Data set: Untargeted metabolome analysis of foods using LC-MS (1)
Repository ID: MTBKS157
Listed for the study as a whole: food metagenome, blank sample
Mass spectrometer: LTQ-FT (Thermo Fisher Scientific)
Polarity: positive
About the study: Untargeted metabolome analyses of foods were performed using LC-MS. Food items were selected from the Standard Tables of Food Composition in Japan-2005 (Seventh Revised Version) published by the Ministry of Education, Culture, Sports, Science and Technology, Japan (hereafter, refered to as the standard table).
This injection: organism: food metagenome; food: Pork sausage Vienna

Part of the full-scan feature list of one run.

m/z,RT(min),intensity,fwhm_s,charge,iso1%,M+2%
859.884,52.20,8.0e3,21,-,-,-
657.244,52.27,2.9e4,24,1,42,-
753.265,52.27,1.3e4,38,-,-,-
1120.600,52.27,9.7e3,67,-,-,-
859.276,52.35,1.5e4,37,-,-,-
562.069,52.40,1.1e4,41,-,-,-
878.816,52.48,1.6e4,41,-,-,-
879.138,52.48,9.1e3,18,-,-,-
905.003,52.56,6.0e4,21,-,-,-
904.753,52.56,6.0e4,25,2,65,-
785.278,52.56,5.7e4,16,-,-,-
904.503,52.56,3.1e4,25,-,-,-
905.503,52.56,2.9e4,21,-,-,-
393.144,52.56,1.2e4,16,-,-,-
834.108,52.64,7.5e3,16,-,-,-
518.462,52.64,7.3e3,15,-,-,-
172.169,52.64,4.2e3,63,-,-,-
514.217,52.69,1.5e4,13,-,-,-
199.988,52.75,2.3e4,18,-,-,-
224.186,52.91,1.2e4,26,-,-,-
785.279,52.97,6.7e4,18,1,41,16
320.149,52.97,3.9e4,34,1,19,-
655.227,52.97,1.8e4,24,1,57,-
207.159,52.97,1.1e4,56,-,-,-
878.967,52.97,8.7e3,15,-,-,-
879.150,52.97,7.0e3,34,-,-,-
433.208,53.03,1.4e4,27,-,-,-
237.112,53.03,8.2e3,11,-,-,-
617.259,53.08,1.2e4,18,-,-,-
677.015,53.08,9.8e3,68,-,-,-
1120.620,53.15,1.3e4,99,-,-,-
750.200,53.21,1.5e4,14,-,-,-
287.222,53.21,4.7e3,34,-,-,-
295.014,53.31,1.5e4,26,-,-,-
403.071,53.31,1.5e4,14,-,-,-
967.410,53.31,1.3e4,86,-,-,-
748.640,53.31,1.1e4,44,-,-,-
374.118,53.36,3.4e4,26,-,-,-
675.747,53.36,1.2e4,25,-,-,-
613.688,53.36,8.1e3,75,-,-,-
